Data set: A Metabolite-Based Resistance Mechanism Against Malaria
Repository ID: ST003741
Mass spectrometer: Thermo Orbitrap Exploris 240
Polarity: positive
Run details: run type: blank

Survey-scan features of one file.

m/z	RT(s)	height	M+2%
334.2217	885	1.1e4	-
226.1297	886	1.3e4	-
72.0442	886	1.1e4	-
200.1641	886	9.7e3	-
843.7207	886	2.4e4	-
584.4718	886	1.2e4	-
142.1224	886	1.1e4	-
106.0860	886	1.1e4	-
281.2945	887	1.4e4	-
241.1834	887	1.4e4	-
222.1120	887	1.2e4	-
146.1649	887	1.1e4	-
663.4521	887	1.0e4	-
186.1484	888	1.1e4	-
120.0805	888	1.1e4	-
306.8938	888	9.8e3	-
255.9436	889	2.0e4	-
158.1172	889	1.2e4	-
112.0503	889	1.2e4	-
145.1696	889	1.1e4	-
527.4336	889	1.0e4	-
797.1578	890	2.5e4	-
779.6991	890	2.5e4	-
893.4672	890	1.5e4	-
101.0707	890	1.0e4	-
757.1500	891	1.5e4	-
893.3504	892	1.5e4	-
171.0074	892	9.9e3	-
74.0980	893	2.5e4	-
841.0538	893	1.8e4	-
144.1016	893	1.2e4	-
140.1260	893	1.2e4	-
162.9806	893	9.6e3	-
841.6102	894	3.7e4	-
843.6102	894	1.7e4	-
843.5536	894	1.6e4	-
331.2084	894	1.1e4	-
425.3659	894	9.8e3	-
796.9475	895	2.7e4	-
799.3159	895	1.8e4	-
106.0860	895	9.5e3	-
757.2499	896	1.9e4	-
564.3577	896	1.1e4	-
173.1069	896	1.0e4	-
841.1099	896	3.2e4	-
759.3489	896	2.4e4	-
158.9610	896	1.2e4	-
198.1596	897	1.2e4	-
223.1536	897	1.2e4	-
779.7894	898	1.5e4	-
204.2065	898	1.1e4	-
844.3297	899	2.1e4	-
98.0961	899	1.6e4	-
237.1691	899	1.5e4	-
146.1649	899	1.2e4	-
343.3311	899	1.2e4	-
198.1484	899	1.1e4	-
111.5189	900	1.2e4	-
841.4445	901	5.8e4	-
288.1799	901	1.1e4	-
796.8411	901	1.0e4	-
759.4997	902	1.9e4	-
368.2190	902	1.2e4	-
290.1956	902	1.1e4	-
843.7206	902	1.0e4	-
334.2217	902	9.8e3	-
274.9142	903	3.7e4	-
137.0455	903	1.3e4	-
180.1015	903	1.1e4	-
329.0045	903	1.1e4	-
799.3683	904	1.8e4	-
173.1280	904	1.4e4	-
79.0210	904	1.3e4	-
779.5166	905	2.4e4	-
759.3999	905	1.9e4	-
206.0663	905	1.8e4	-
387.8350	906	1.3e4	-
384.3101	906	1.3e4	-
98.0598	906	1.2e4	-
332.8726	907	1.3e4	-
797.1575	908	3.3e4	-
439.3814	908	1.2e4	-
187.1436	908	1.1e4	-
242.2837	908	1.3e4	-
158.1172	908	1.2e4	-
177.1132	908	1.2e4	-
422.3831	908	1.1e4	-
843.4965	909	2.5e4	-
97.0394	909	1.2e4	-
163.9646	909	1.2e4	-
757.3504	910	2.9e4	-
841.6643	910	1.7e4	-
182.0219	910	1.1e4	-
800.2604	911	1.7e4	-
139.0493	911	1.5e4	-
185.1280	911	1.1e4	-
290.1956	911	1.1e4	-
796.9467	912	4.7e4	-
797.3162	912	2.2e4	-
305.9118	912	1.8e4	-
759.3515	912	1.1e4	-
281.2945	912	1.1e4	-
843.7220	913	2.4e4	-
180.1015	913	1.4e4	-
298.2734	913	1.3e4	-
194.9745	913	1.1e4	-
140.1260	913	1.1e4	-
844.3279	913	9.9e3	-
843.6653	914	3.6e4	-
799.4211	914	3.6e4	-
779.4256	914	2.5e4	-
100.9667	914	1.5e4	-
332.9155	914	1.4e4	-
327.0073	914	1.0e4	-
896.5835	915	1.8e4	-
681.4822	915	1.2e4	-
101.1070	915	1.2e4	-
890.9406	916	3.1e4	-
392.3726	916	1.2e4	-
685.2017	917	1.4e4	-
375.3040	917	1.2e4	-
350.8453	917	1.1e4	-
759.4495	918	2.1e4	-
841.0545	918	2.1e4	-
857.7686	919	1.8e4	-
387.8348	919	1.5e4	-
323.8658	919	1.4e4	-
760.2186	919	1.0e4	-
796.9465	920	3.7e4	-
244.1902	920	2.0e4	-
757.4002	920	1.9e4	-
111.5189	920	1.6e4	-
132.0652	920	1.3e4	-
302.1956	920	1.3e4	-
226.1797	920	1.3e4	-
102.0910	920	1.1e4	-
841.2769	920	5.6e4	-
798.2087	920	1.7e4	-
894.1119	920	1.6e4	-
893.4113	920	1.3e4	-
757.4521	921	2.1e4	-
241.1833	921	1.1e4	-
126.9893	921	1.1e4	-
779.6991	922	2.9e4	-
218.9776	922	1.3e4	-
483.4075	922	1.3e4	-
157.9881	922	1.3e4	-
361.8719	923	4.1e4	-
797.2633	923	2.9e4	-
301.8749	923	2.0e4	-
757.5006	923	1.7e4	-
183.1488	923	1.5e4	-
257.1783	923	1.3e4	-
185.9786	923	1.3e4	-
797.4189	923	1.1e4	-
757.2992	924	3.0e4	-
799.5264	924	1.9e4	-
893.9345	924	1.7e4	-
857.8690	924	1.4e4	-
801.9428	924	1.2e4	-
198.1484	924	1.1e4	-
315.9406	925	4.1e4	-
378.3570	925	1.6e4	-
139.0496	925	1.5e4	-
152.0702	925	1.3e4	-
846.7154	925	1.2e4	-
797.2108	926	5.2e4	-
843.5545	926	2.3e4	-
202.9983	926	1.8e4	-
173.1280	926	1.4e4	-
298.2735	926	1.3e4	-
169.0967	926	1.3e4	-
352.2322	926	1.2e4	-
890.9987	927	3.4e4	-
301.2044	927	1.3e4	-
162.9806	927	1.2e4	-
182.0219	927	1.1e4	-
101.1151	927	1.1e4	-
843.6085	928	3.6e4	-
757.2007	928	3.1e4	-
800.0487	928	2.5e4	-
342.9014	928	2.5e4	-
846.6607	928	1.9e4	-
891.1180	928	1.7e4	-
332.8727	928	1.2e4	-
327.0073	928	9.8e3	-
845.6629	929	1.7e4	-
185.9774	929	1.6e4	-
94.0648	929	1.3e4	-
224.1277	929	1.3e4	-
840.4954	929	1.0e4	-
333.9134	930	4.8e4	-
890.8817	930	3.4e4	-
844.7164	930	3.2e4	-
799.3140	930	2.2e4	-
841.7788	930	1.9e4	-
267.1715	930	1.6e4	-
116.1260	930	1.2e4	-
332.2059	930	1.1e4	-
140.9854	931	3.7e4	-
324.8824	931	2.7e4	-
894.1112	931	2.2e4	-
893.1149	931	1.8e4	-
183.0197	931	1.4e4	-
187.9871	931	1.2e4	-
797.3692	931	4.2e4	-
890.4686	931	2.8e4	-
237.9543	931	1.4e4	-
169.1331	931	1.1e4	-
564.3575	931	1.1e4	-
796.9460	932	6.3e4	-
799.3697	932	3.5e4	-
891.0586	932	2.5e4	-
799.4757	932	2.4e4	-
843.4967	932	1.5e4	-
98.0961	932	1.5e4	-
226.1797	932	1.4e4	-
350.8452	932	1.3e4	-
332.9154	932	1.1e4	-
890.9402	933	4.0e4	-
757.3500	933	3.6e4	-
841.6664	933	2.5e4	-
199.9986	933	2.1e4	-
209.1379	933	1.6e4	-
285.9080	933	1.5e4	-
182.9807	933	1.4e4	-
163.9646	933	1.3e4	-
144.1016	933	1.1e4	-
796.9993	934	4.6e4	-
844.4398	934	1.9e4	-
893.0557	934	1.7e4	-
139.0496	934	1.6e4	-
600.4668	934	1.2e4	-
759.4001	935	2.7e4	-
779.6079	937	3.3e4	-
844.5508	937	2.1e4	-
844.6617	937	2.1e4	-
306.3059	937	1.5e4	-
133.0856	937	1.4e4	-
162.9806	937	1.2e4	-
121.0871	937	1.2e4	-
799.5285	938	3.0e4	-
779.6989	938	2.1e4	-
779.3353	938	2.0e4	-
296.2425	938	1.8e4	-
106.0860	938	1.4e4	-
757.2501	939	3.0e4	-
195.9930	939	1.7e4	-
799.3172	940	1.9e4	-
799.8390	940	1.8e4	-
759.2208	940	1.4e4	-
843.7774	941	3.9e4	-
843.6643	941	2.7e4	-
183.1488	941	1.7e4	-
890.5291	942	3.3e4	-
845.6071	942	1.8e4	-
109.0758	942	1.3e4	-
757.2000	943	3.3e4	-
797.6307	943	2.9e4	-
202.1797	943	1.4e4	-
798.5759	943	1.1e4	-
116.1261	943	1.1e4	-
757.4005	944	4.2e4	-
843.7222	944	2.5e4	-
335.9087	944	2.1e4	-
760.0958	944	2.1e4	-
757.5001	944	2.0e4	-
796.8411	944	3.1e4	-
842.7209	944	2.2e4	-
387.8351	944	1.4e4	-
293.1953	944	1.4e4	-
857.2677	945	4.6e4	-
857.7675	945	2.0e4	-
182.9807	945	1.3e4	-
102.0911	945	1.3e4	-
101.1071	945	1.1e4	-
757.3514	946	3.5e4	-
843.6107	946	3.3e4	-
757.1502	946	2.1e4	-
613.1578	946	1.9e4	-
840.4967	946	1.9e4	-
121.0871	946	1.1e4	-
893.9939	947	2.5e4	-
797.3157	948	4.6e4	-
95.0601	948	1.7e4	-
203.9935	949	4.1e4	-
799.4225	949	2.8e4	-
843.8331	949	2.5e4	-
285.9080	949	1.6e4	-
840.2755	949	1.3e4	-
614.4827	949	1.2e4	-
85.0758	949	1.2e4	-
306.3060	949	1.1e4	-
757.4502	950	3.2e4	-
759.3503	950	3.1e4	-
897.5206	950	2.0e4	-
179.1175	950	1.2e4	-
857.4679	951	5.2e4	-
890.4089	951	2.0e4	-
841.1103	952	5.1e4	-
843.8890	952	3.0e4	-
208.0389	952	1.6e4	-
267.1714	952	1.3e4	-
797.2106	953	6.3e4	-
757.0997	953	4.2e4	-
760.2470	953	2.3e4	-
307.8921	953	1.9e4	-
332.8794	953	1.6e4	-
896.5244	953	1.6e4	-
98.0962	953	1.2e4	-
183.1488	953	1.2e4	-
857.6685	954	4.6e4	-
799.3165	954	3.1e4	-
843.6682	954	3.0e4	-
890.4704	954	2.2e4	-
177.9512	954	1.9e4	-
273.9164	954	1.7e4	-
241.1834	954	1.4e4	-
143.9585	955	5.6e4	-
844.3291	955	2.8e4	-
798.6315	955	1.8e4	-
293.8845	955	1.7e4	-
145.0969	955	1.5e4	-
72.0442	955	1.3e4	-
177.1383	955	1.3e4	-
171.1376	955	1.3e4	-
341.2428	955	1.2e4	-
199.9876	955	1.2e4	-
759.1986	955	2.2e4	-
139.0496	956	2.0e4	-
891.8215	956	1.3e4	-
323.8659	956	1.2e4	-
843.6110	957	3.9e4	-
891.1767	957	2.7e4	-
800.3118	957	2.7e4	-
759.4501	957	2.3e4	-
842.4974	957	1.9e4	-
138.0910	957	1.6e4	-
709.5130	957	1.6e4	-
277.2004	957	1.5e4	-
173.1168	957	1.4e4	-
843.5541	958	3.4e4	-
161.9692	958	3.4e4	-
844.6625	958	3.4e4	-
759.3996	958	3.3e4	-
126.0547	958	2.0e4	-
187.9808	958	1.9e4	-
351.8432	958	1.8e4	-
779.6084	959	2.8e4	-
218.9777	959	1.3e4	-
841.6667	960	4.7e4	-
759.3499	960	3.9e4	-
843.7779	960	3.9e4	-
840.4436	960	2.7e4	-
799.9429	960	2.6e4	-
798.4199	960	2.5e4	-
893.3506	960	2.0e4	-
183.0197	960	1.5e4	-
114.1274	960	1.3e4	-
185.9774	961	1.6e4	-
757.1504	962	3.6e4	-
840.9986	962	3.4e4	-
893.2337	962	3.4e4	-
894.1118	962	2.6e4	-
844.4399	962	2.4e4	-
798.1058	962	2.1e4	-
244.1901	962	1.6e4	-
843.6671	963	2.3e4	-
420.3312	963	1.4e4	-
891.0587	964	4.5e4	-
142.9908	964	3.8e4	-
799.1598	964	2.9e4	-
721.2390	964	2.8e4	-
891.1160	964	2.7e4	-
845.1612	964	1.9e4	-
847.6037	964	1.7e4	-
301.8749	964	1.4e4	-
378.3571	964	1.3e4	-
721.3817	964	1.2e4	-
797.3696	965	4.1e4	-
779.5167	965	4.1e4	-
244.1537	965	1.7e4	-
293.1952	965	1.6e4	-
797.3163	966	4.0e4	-
844.3848	966	3.9e4	-
857.1670	966	3.5e4	-
799.1027	966	2.9e4	-
799.6826	966	2.3e4	-
759.6006	966	2.3e4	-
721.2865	966	2.3e4	-
797.9989	966	2.1e4	-
206.0663	966	1.6e4	-
185.9884	967	6.4e4	-
779.7896	967	3.3e4	-
842.6635	967	2.4e4	-
844.2724	967	2.1e4	-
100.9667	967	1.5e4	-
721.3338	967	1.5e4	-
301.2045	967	1.5e4	-
799.2109	967	4.3e4	-
